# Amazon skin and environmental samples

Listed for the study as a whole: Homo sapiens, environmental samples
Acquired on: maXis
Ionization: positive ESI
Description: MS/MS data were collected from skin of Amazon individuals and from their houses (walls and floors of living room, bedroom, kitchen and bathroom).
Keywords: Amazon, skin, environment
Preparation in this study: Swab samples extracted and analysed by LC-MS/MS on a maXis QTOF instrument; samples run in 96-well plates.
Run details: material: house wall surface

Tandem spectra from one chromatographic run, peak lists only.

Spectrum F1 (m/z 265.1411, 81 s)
116.0470 31
124.0485 34
144.0621 28
173.0967 27
180.0839 27
183.0627 27
232.0680 30
249.1459 36
252.1326 33
265.1408 100

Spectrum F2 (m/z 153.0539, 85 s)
93.0334 29
107.0476 32
107.0846 26
114.0660 33
122.0462 28
125.0596 41
126.0627 38
135.0428 28
135.1044 24
153.0524 100

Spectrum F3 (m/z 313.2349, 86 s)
100.0471 18
141.0902 26
153.0604 19
183.0977 38
189.1307 22
217.0760 19
227.0590 19
239.1073 19
252.0695 18
313.2344 100

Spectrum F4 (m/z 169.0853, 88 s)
111.0458 100
121.9694 64
122.1011 50
123.0828 51
139.9839 60
142.0600 58
151.0733 94
153.0900 45
155.0319 47
169.0878 90

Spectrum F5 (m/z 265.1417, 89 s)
131.0871 29
157.0907 29
187.1061 30
193.0784 30
200.0881 28
201.1301 28
208.9926 31
219.0508 30
229.0856 33
265.1442 100

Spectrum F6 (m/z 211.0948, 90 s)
95.0853 37
112.0873 25
133.1023 27
140.0766 34
151.0380 36
153.0537 34
159.0352 26
167.0689 34
175.1191 24
211.0948 100

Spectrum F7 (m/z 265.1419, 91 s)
135.0520 16
154.0433 15
162.0806 16
163.1250 15
205.1050 17
219.1400 15
223.0821 17
225.0921 16
249.0328 19
265.1409 100

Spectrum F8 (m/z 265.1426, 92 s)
110.1050 16
111.1191 17
153.0530 25
157.0882 16
166.0965 17
166.9713 17
178.0833 17
196.9566 15
205.1296 17
265.1414 100

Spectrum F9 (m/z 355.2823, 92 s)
99.0494 13
130.0920 14
149.0582 12
183.0989 81
197.0755 42
259.1411 13
260.1309 13
287.1143 14
346.1245 13
355.2813 100

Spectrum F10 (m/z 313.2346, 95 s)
99.0791 20
145.1020 20
149.0572 26
153.0524 20
157.0831 24
183.1031 43
193.0773 21
237.0981 20
295.1851 27
313.2332 100

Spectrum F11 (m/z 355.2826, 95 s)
181.0868 19
183.0976 87
184.1047 25
186.0931 14
195.0610 18
225.1161 16
265.1279 16
275.1058 15
277.1076 16
355.2808 100

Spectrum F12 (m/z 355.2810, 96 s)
180.0893 10
181.0846 11
183.0989 59
184.1045 20
197.0850 14
211.1045 10
228.1328 10
249.1114 11
263.1666 10
355.2819 100

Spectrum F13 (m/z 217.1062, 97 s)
97.0671 33
139.0527 33
144.1171 39
165.0879 45
171.1087 35
194.9420 58
201.1109 46
203.0575 37
207.0972 34
217.1053 100

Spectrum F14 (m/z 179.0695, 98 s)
121.0651 42
133.1024 43
137.0612 54
138.0675 44
143.1105 62
151.0406 42
161.0940 43
169.0768 43
171.0830 100
179.0682 67

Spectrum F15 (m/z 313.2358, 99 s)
98.0686 32
180.0973 33
181.0805 34
183.0994 47
199.0968 37
223.0539 34
233.0656 43
295.2354 33
297.2508 37
313.2314 100

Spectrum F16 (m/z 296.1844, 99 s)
113.1337 19
125.0617 19
125.0959 22
140.1190 21
149.0268 19
164.0736 21
183.0995 100
219.1755 20
236.0677 20
257.2480 39

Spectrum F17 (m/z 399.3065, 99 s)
179.0797 48
183.0990 79
225.0710 35
239.0897 53
240.0983 37
241.1777 37
299.1588 56
300.1572 33
311.1223 33
399.3067 100

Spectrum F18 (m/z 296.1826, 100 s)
95.0446 13
117.0772 12
125.0602 19
174.0028 13
183.0997 100
184.1005 14
219.0958 13
241.1096 12
256.2593 20
257.2484 14

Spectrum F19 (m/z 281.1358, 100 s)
126.0448 32
146.0830 32
149.0267 44
192.0851 40
195.0945 36
199.0626 44
223.0970 47
225.0295 34
249.0642 34
281.1386 100

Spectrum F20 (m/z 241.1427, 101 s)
137.0933 42
155.0764 89
163.1453 42
165.0860 55
179.0688 48
181.0856 70
183.0680 42
183.1016 64
199.0630 43
241.1464 100

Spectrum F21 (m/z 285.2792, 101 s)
83.0543 31
103.0803 31
137.0997 32
157.0782 30
167.1418 33
171.1053 30
209.1187 35
220.0827 50
236.0369 33
285.2762 100

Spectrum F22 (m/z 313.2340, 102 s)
75.0463 33
90.9991 42
107.0537 33
114.0906 43
150.0574 38
177.1414 35
181.0873 32
189.0917 30
242.0983 34
313.2346 100

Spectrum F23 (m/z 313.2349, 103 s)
150.0550 20
157.0832 35
183.1022 24
197.1324 20
199.0967 33
200.0840 24
223.0418 20
235.1172 20
279.1308 20
313.2347 100

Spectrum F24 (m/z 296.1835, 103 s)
97.1023 15
109.1014 21
131.9740 17
133.0518 15
143.1041 28
155.0789 23
183.0977 100
212.0818 15
257.2442 28
279.1664 17

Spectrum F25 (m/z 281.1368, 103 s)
109.0666 21
114.0936 21
149.0206 47
171.0886 22
185.0883 25
192.0934 21
200.0920 34
213.1137 22
268.0685 41
281.1356 100

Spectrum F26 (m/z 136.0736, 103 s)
93.0684 13
109.0624 16
122.0352 21
124.0485 21
136.0748 100

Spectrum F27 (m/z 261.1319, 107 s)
97.1062 21
162.0831 19
172.1042 25
185.1301 19
189.1346 20
209.1534 26
211.0755 21
212.1020 21
225.1577 20
261.1301 100

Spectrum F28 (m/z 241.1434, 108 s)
95.0524 73
99.0427 92
159.1229 81
181.0482 78
183.0998 72
204.1097 87
206.1198 91
207.1389 100
223.1387 94
225.1488 100

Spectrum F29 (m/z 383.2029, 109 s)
183.0991 75
184.1054 20
204.8800 19
222.1104 19
223.0932 100
225.1103 73
231.0333 24
286.1751 21
295.1975 28
302.1339 21

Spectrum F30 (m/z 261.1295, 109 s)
138.1421 14
145.0851 13
194.0739 16
224.1773 17
227.1738 13
233.0198 13
237.0183 13
245.1360 13
250.1225 13
261.1288 100

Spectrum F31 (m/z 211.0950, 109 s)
99.0447 44
117.0728 35
118.0493 36
134.1064 36
135.0829 35
162.0081 38
167.0682 40
187.0597 41
195.1028 48
211.0952 100

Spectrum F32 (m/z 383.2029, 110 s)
181.0849 71
183.0992 100
189.0744 28
211.0828 28
221.1186 32
223.0943 72
225.1099 72
226.1192 47
251.1248 39
381.1852 34

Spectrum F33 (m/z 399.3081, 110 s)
83.0869 31
173.0286 30
199.0706 31
208.9924 35
212.1309 32
223.0912 70
225.1096 54
237.1132 36
247.1259 34
399.3039 100

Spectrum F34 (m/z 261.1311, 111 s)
137.0951 24
143.1081 16
157.0434 16
170.0786 16
176.0596 15
201.0764 15
225.1505 23
227.1623 22
243.0304 15
261.1330 100

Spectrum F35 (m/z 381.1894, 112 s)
181.0841 25
183.0970 35
208.1054 22
211.0917 14
221.0760 17
223.0937 100
224.1041 19
225.1098 54
247.0854 19
363.3052 14

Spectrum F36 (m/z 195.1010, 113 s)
97.0984 20
121.0709 23
127.0557 22
136.0728 20
151.0699 22
158.9726 20
175.0771 20
177.0952 20
185.0685 20
195.1004 100

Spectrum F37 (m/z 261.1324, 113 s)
127.0804 16
141.0927 15
143.1056 15
159.0678 16
171.1042 24
181.0563 18
181.1286 25
200.0742 16
244.1568 15
261.1313 100

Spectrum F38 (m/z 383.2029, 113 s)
165.1321 14
181.0822 31
183.0995 28
209.0775 20
223.0926 100
224.1001 17
225.1099 38
229.1127 14
263.0763 15
381.2059 14

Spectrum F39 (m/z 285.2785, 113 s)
125.0981 36
145.1307 37
183.1019 37
183.1219 39
188.0808 35
215.0831 58
238.0449 38
258.0159 38
266.2555 36
285.2819 100

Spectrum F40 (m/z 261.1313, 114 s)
143.0712 14
150.9966 16
192.9927 15
199.0562 14
202.0869 15
209.1133 22
215.0568 15
224.1031 14
237.0644 14
261.1314 100

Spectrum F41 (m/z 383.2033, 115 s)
181.0829 50
183.1017 33
223.0919 100
225.1105 58
226.1110 18
227.1208 15
252.0695 15
279.1133 20
307.2003 16
320.1673 16

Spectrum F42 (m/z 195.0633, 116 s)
93.0685 19
109.0604 18
135.0914 18
141.0926 20
155.0631 16
167.1101 19
179.1069 17
183.0520 20
184.0755 19
195.0611 100

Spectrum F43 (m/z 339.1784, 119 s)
123.0829 30
153.0777 43
178.0887 29
181.0862 100
181.1088 29
183.0997 95
185.1154 39
192.0935 33
195.1002 31
249.0644 28

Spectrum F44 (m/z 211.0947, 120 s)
147.0818 32
147.1277 29
149.0874 30
164.0837 36
165.0937 30
189.0519 32
192.0465 50
193.1201 47
194.1183 29
211.0923 100

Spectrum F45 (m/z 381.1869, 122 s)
145.0348 22
181.0864 22
183.1000 47
199.1387 22
204.0898 23
209.0744 29
223.0928 100
226.1133 27
234.0680 22
280.1104 22

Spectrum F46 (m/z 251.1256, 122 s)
117.1245 12
123.0783 12
146.0541 13
175.1112 13
181.0642 16
195.0639 13
231.0847 15
233.0199 13
233.0411 12
251.1276 100

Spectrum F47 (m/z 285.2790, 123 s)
91.0560 25
119.0862 24
159.1053 23
163.1073 26
187.0787 25
193.0838 28
207.1371 23
207.1772 28
251.1234 36
285.2751 100

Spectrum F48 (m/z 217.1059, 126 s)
101.0599 27
123.0851 26
153.0925 27
155.1051 43
172.0965 36
173.0810 51
181.0869 39
183.1028 100
199.0969 32
217.1041 63

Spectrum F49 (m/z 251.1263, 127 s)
84.9933 17
87.0435 16
107.0867 20
142.9880 17
181.0884 18
182.9874 21
184.0755 17
191.0313 19
233.1608 17
251.1270 100

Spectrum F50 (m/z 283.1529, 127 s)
97.0984 22
107.0846 15
152.0267 15
205.0976 19
207.1015 14
217.1062 18
223.0956 18
223.1274 22
265.1452 27
283.1500 100

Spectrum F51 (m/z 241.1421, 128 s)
99.0447 29
123.0806 30
135.0474 28
165.0937 32
171.1015 38
181.0873 27
210.0399 26
223.0970 34
223.1324 39
241.1413 100

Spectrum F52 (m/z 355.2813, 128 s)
137.0578 17
151.0331 20
156.1428 18
168.1061 17
179.0707 19
223.0956 40
273.1111 18
299.1455 19
341.1531 18
355.2834 100

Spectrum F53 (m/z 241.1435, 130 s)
99.0430 34
137.0965 33
149.0972 26
151.0772 27
155.0714 54
163.0388 27
165.0427 30
207.1364 27
223.1340 31
241.1405 100

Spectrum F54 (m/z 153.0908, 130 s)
95.0492 54
97.9899 32
111.0458 35
111.0773 29
114.0448 40
125.0587 75
135.0521 28
135.0834 54
136.0822 32
153.0937 100

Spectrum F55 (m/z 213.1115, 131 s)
125.9891 43
136.0868 47
137.0963 53
155.0561 43
155.1048 51
181.0056 49
191.0919 44
195.1004 100
197.1172 67
213.1081 72

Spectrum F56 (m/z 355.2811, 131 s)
157.0835 16
183.0991 32
213.0790 13
222.0366 13
223.0936 31
223.1281 21
267.1484 14
284.0941 12
337.2138 12
355.2816 100

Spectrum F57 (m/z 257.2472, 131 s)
95.0486 70
130.1556 45
169.0871 100
183.1570 43
199.0968 73
205.0539 42
222.1551 45
239.1461 95
241.1115 56
257.2511 89

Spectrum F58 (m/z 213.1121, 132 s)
110.0743 26
142.9643 25
155.0695 31
170.0657 29
195.0728 25
195.1033 38
197.0861 26
203.0518 32
211.0670 27
213.1142 100

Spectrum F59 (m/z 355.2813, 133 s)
109.0563 18
150.0332 14
157.0863 14
181.0858 14
184.1133 16
199.1025 30
210.0631 15
261.0586 15
261.0875 15
355.2807 100

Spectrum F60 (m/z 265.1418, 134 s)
133.0859 23
149.0219 23
163.1480 23
171.1199 24
178.0807 26
191.1056 34
200.1164 24
201.0906 24
221.1251 25
265.1448 100

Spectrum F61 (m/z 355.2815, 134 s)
139.1465 11
183.0995 19
197.0795 15
199.0940 11
213.0223 13
223.0951 34
231.0638 12
339.1485 11
353.0717 12
355.2817 100

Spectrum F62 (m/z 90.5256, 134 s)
88.0232 100
88.1133 17

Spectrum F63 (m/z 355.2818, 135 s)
107.0826 10
140.0766 11
141.0925 16
157.0804 11
197.0766 11
223.0929 17
242.0891 13
261.0456 11
281.1030 12
355.2798 100

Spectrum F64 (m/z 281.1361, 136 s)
97.1042 63
102.0978 60
111.1129 57
114.0873 64
149.0298 74
153.1638 59
205.0809 58
210.1063 61
245.2079 62
265.1366 100

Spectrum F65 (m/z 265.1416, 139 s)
93.0715 23
95.0834 22
161.0882 25
166.0760 25
167.1075 27
180.0919 24
194.0879 28
213.1166 26
247.1159 30
265.1428 100

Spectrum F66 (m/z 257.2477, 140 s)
119.0906 50
123.0828 44
125.1011 44
127.0746 51
163.1175 44
169.0831 49
177.0942 38
192.0741 42
199.1023 56
257.2448 100

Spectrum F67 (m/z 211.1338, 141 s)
86.0965 35
109.1010 37
136.1168 34
148.1180 39
152.0684 36
162.0502 39
180.0652 35
186.9999 37
188.0644 38
211.1371 100

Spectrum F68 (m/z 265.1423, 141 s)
133.0679 24
155.1086 25
164.0786 27
207.1772 25
217.0906 23
225.1339 23
229.0704 25
249.1116 35
250.1478 23
265.1403 100

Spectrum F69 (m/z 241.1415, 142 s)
119.0841 77
151.0723 51
183.0520 59
205.0680 53
207.1029 68
218.0584 53
222.1523 53
223.1348 61
225.1508 60
241.1420 100

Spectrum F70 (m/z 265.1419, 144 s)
97.1062 28
109.1019 27
121.0971 28
191.0680 26
191.1027 26
200.0853 26
203.0121 26
222.1402 28
238.2688 27
265.1410 100

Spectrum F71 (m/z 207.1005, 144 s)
97.1003 78
99.0455 77
103.0581 72
129.0917 69
149.0922 88
153.0862 83
171.1042 100
175.0849 78
195.1362 68
207.1024 67

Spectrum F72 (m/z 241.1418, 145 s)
85.1014 42
93.0703 45
97.0670 43
135.0792 46
181.0456 48
183.0998 82
201.0482 49
207.1372 92
223.1302 65
241.1440 100

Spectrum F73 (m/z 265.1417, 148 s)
85.0659 21
95.0872 21
152.1100 18
196.0620 19
205.1235 18
206.0827 22
225.0712 19
229.0674 23
249.2430 19
265.1418 100

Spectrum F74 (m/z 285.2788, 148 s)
95.0853 100
156.1179 63
175.0778 52
176.1043 67
189.0936 54
191.0587 59
209.1131 63
225.1070 93
267.1587 57
285.2810 81

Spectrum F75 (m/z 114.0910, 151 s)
113.0654 12
113.0956 9
113.8601 9
113.9683 8
114.0532 11
114.0920 100
114.1297 1

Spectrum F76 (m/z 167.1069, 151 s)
111.0800 52
123.0806 45
123.1159 46
124.0906 63
131.0324 44
139.0749 41
144.9680 42
149.0980 66
151.0737 45
167.1041 100

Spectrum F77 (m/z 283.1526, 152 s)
99.0435 10
113.0597 7
133.0850 11
152.0758 11
230.0917 10
247.1431 10
265.1418 11
267.1256 13
267.1515 12
283.1518 100

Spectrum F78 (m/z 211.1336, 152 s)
107.0847 80
113.0618 60
120.0907 52
121.0701 52
135.0818 72
153.0891 80
169.1245 78
171.0965 60
193.1209 59
211.1352 100

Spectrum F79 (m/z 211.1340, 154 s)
109.0812 32
123.0815 58
128.0796 32
149.0244 30
151.1139 39
169.1233 59
193.1227 40
195.0964 32
195.1237 29
211.1355 100

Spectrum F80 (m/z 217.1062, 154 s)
95.0505 58
113.0618 40
121.0643 40
135.0821 59
139.1207 40
165.0919 40
173.0797 93
181.0873 97
183.0983 64
217.1050 100

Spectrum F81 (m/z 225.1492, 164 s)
85.0288 82
99.0446 69
119.0868 52
123.1166 92
139.0761 55
147.1171 65
167.0699 52
178.0608 52
207.1376 100
225.1512 96

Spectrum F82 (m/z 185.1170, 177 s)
107.0854 40
121.1030 64
124.0470 65
139.1127 58
149.1075 56
153.0524 40
167.1067 79
169.0820 45
170.0592 49
185.1189 100

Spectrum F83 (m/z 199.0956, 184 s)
123.0795 20
139.0734 30
141.1233 17
163.0801 19
166.0300 24
181.0847 30
181.1229 22
183.1373 20
190.0791 19
199.0938 100

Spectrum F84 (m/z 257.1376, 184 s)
111.0822 48
117.0557 67
123.0776 47
137.0951 55
179.1062 51
181.1198 60
211.1276 39
221.1145 53
239.1609 41
257.1355 100

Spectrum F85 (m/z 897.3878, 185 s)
181.0484 8
219.1009 8
233.1176 5
237.1143 5
249.1124 100
250.1148 28
251.1252 9
267.1242 47
268.1270 6
279.1374 5

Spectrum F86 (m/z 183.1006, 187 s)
122.1033 26
123.0813 23
125.0581 23
140.0467 24
143.1021 23
155.0692 30
156.1381 31
157.1328 23
165.0908 41
183.0982 100

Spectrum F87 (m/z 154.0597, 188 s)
83.0472 12
101.0599 14
109.1026 22
125.0904 19
127.0366 26
128.0391 12
135.0891 17
137.0928 17
141.0562 23
154.0583 100

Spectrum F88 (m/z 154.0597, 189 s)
91.0570 24
95.0863 38
109.1013 44
121.0455 28
125.0936 38
127.0370 35
135.1161 36
137.0928 35
151.0381 23
154.0594 100

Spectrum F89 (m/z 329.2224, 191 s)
155.1075 28
158.0933 28
175.1192 19
189.0929 19
211.1691 19
293.2098 23
311.1370 19
311.1901 20
313.1732 17
329.2185 100

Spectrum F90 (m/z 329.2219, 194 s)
137.0567 70
151.0749 52
155.1070 53
209.1232 52
211.0747 53
293.1744 56
295.1895 64
311.1286 83
311.2257 52
329.2174 100

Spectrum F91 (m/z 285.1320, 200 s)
99.0432 15
135.0840 7
183.1035 8
193.1255 7
249.1511 12
267.1620 17
267.1983 7
269.1440 11
283.1589 7
285.1305 100

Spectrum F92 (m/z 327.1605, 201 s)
137.0611 66
189.0919 58
189.1275 59
209.1513 52
291.1978 100
293.1772 53
295.1271 74
309.2065 54
325.2000 65
327.1632 85

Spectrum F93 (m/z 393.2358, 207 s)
89.0603 23
133.0852 16
137.0573 11
166.0915 12
167.0692 9
188.1021 10
205.1309 100
206.1335 15
211.0936 20
391.2072 11

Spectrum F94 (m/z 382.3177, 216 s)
99.0442 4
156.1369 23
157.1427 4
183.1492 100
184.1532 8
199.1307 12
205.1316 4
221.1557 4
293.1929 9
380.2402 4

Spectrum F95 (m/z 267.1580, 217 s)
151.0761 13
173.0976 13
191.1047 17
197.1130 18
231.1376 30
249.1107 29
249.1478 22
249.1837 14
250.1491 13
267.1554 100

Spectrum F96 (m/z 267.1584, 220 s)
111.0829 10
123.0813 9
125.0967 8
191.1103 9
231.1352 12
233.1181 9
233.1602 13
249.1090 11
249.1494 13
267.1568 100

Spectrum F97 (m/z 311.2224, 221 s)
99.0456 57
109.0619 54
125.0972 58
147.1161 43
167.1425 65
211.1692 45
275.2015 65
293.1743 45
293.2114 50
311.2178 100

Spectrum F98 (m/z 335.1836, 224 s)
105.0658 13
109.0985 14
153.0894 13
167.1093 13
169.0985 13
181.0477 17
264.1705 12
318.1783 18
333.1648 13
335.1814 100

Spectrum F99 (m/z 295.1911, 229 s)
99.0456 34
115.0419 34
123.0780 34
153.0912 40
163.0769 31
191.1068 33
195.1021 31
221.1213 31
277.1793 56
295.1942 100

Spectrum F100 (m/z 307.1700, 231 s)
107.0490 37
131.0496 36
133.1009 30
137.0945 30
143.0677 30
173.0958 36
187.1126 44
273.1869 36
291.1903 51
307.1692 100

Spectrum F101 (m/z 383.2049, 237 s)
111.0458 27
131.0734 26
167.0723 28
195.1021 25
364.2228 37
365.1668 25
365.2383 28
381.1853 56
381.2238 91
383.2047 100

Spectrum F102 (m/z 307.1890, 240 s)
95.0873 52
99.0434 79
177.0925 60
205.1220 73
209.1556 85
233.1491 51
289.1806 62
290.2121 100
305.2090 55
307.1863 85

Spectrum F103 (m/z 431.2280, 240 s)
109.0645 67
125.0972 85
149.0970 67
191.0780 64
205.1250 65
221.1527 54
245.1396 96
246.1436 61
287.1506 100
429.2115 61

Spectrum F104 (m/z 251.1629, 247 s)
121.0993 7
123.0778 14
135.1167 12
182.0963 17
207.1801 8
231.1392 8
233.1518 18
241.1343 9
245.0677 8
251.1634 100

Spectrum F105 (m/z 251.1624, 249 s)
81.0662 7
109.1040 5
173.1385 5
205.1306 5
217.1609 5
233.1491 5
235.1368 4
235.1658 7
241.1219 5
251.1631 100

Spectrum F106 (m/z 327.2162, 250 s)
83.0507 70
107.0847 97
135.0808 61
161.0941 79
173.1159 62
209.1581 68
289.1810 60
291.1968 80
308.1927 61
309.2064 100

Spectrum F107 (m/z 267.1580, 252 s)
109.1031 12
149.1327 12
161.1329 12
167.1078 10
177.1269 10
197.1241 13
233.1524 9
249.1484 16
250.1573 12
267.1566 100

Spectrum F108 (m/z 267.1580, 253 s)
107.0867 19
121.1036 21
167.1096 21
209.1187 15
233.1495 14
245.0708 16
249.1472 15
249.1873 20
251.1644 20
267.1568 100

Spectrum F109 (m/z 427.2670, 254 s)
99.0424 50
125.0972 47
141.0921 40
375.2336 30
391.2448 31
409.2164 32
409.2673 30
425.2134 45
425.2493 46
427.2680 100

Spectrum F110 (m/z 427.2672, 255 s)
95.0854 26
99.0431 26
109.0643 26
125.0966 26
205.1250 30
249.1481 34
389.2619 26
425.2377 33
425.2449 34
427.2683 100

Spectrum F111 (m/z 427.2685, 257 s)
107.0845 66
153.0919 46
179.1063 51
391.2099 48
393.2259 48
409.2193 50
425.2110 60
425.2473 79
425.2984 47
427.2654 100

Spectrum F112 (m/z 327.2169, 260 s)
125.0951 51
155.1064 28
175.1128 31
205.1232 39
223.1341 36
249.1848 33
291.1970 78
293.2130 29
309.2041 100
327.2133 95

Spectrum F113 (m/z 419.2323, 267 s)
111.0798 30
125.0962 21
213.1129 23
227.1304 35
245.1384 47
387.2374 24
401.2159 49
402.2179 26
417.2201 32
417.2810 100

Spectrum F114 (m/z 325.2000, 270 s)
125.0579 44
125.0995 52
151.0722 44
209.1176 59
247.1693 59
289.1803 94
291.1932 62
307.1887 81
323.1854 57
325.1974 100

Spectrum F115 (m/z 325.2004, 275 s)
89.0589 84
95.0864 65
109.0643 61
123.0809 100
223.1323 65
291.1954 98
305.1742 60
308.1977 74
309.2057 99
323.1816 65

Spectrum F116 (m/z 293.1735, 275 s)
107.0872 25
111.0793 31
135.1167 31
147.1132 25
165.0896 28
199.1459 30
205.1278 25
275.1688 31
277.2158 24
293.1699 100

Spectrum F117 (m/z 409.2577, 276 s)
95.0845 72
119.0884 70
125.0978 59
161.0943 62
393.1854 61
393.2344 53
393.2721 85
393.2827 87
407.2039 86
407.2374 100

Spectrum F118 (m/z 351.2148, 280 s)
107.0826 10
137.0579 8
179.0769 12
207.1003 8
294.1944 7
319.1544 7
335.1852 9
335.2849 7
349.1979 13
351.2135 100
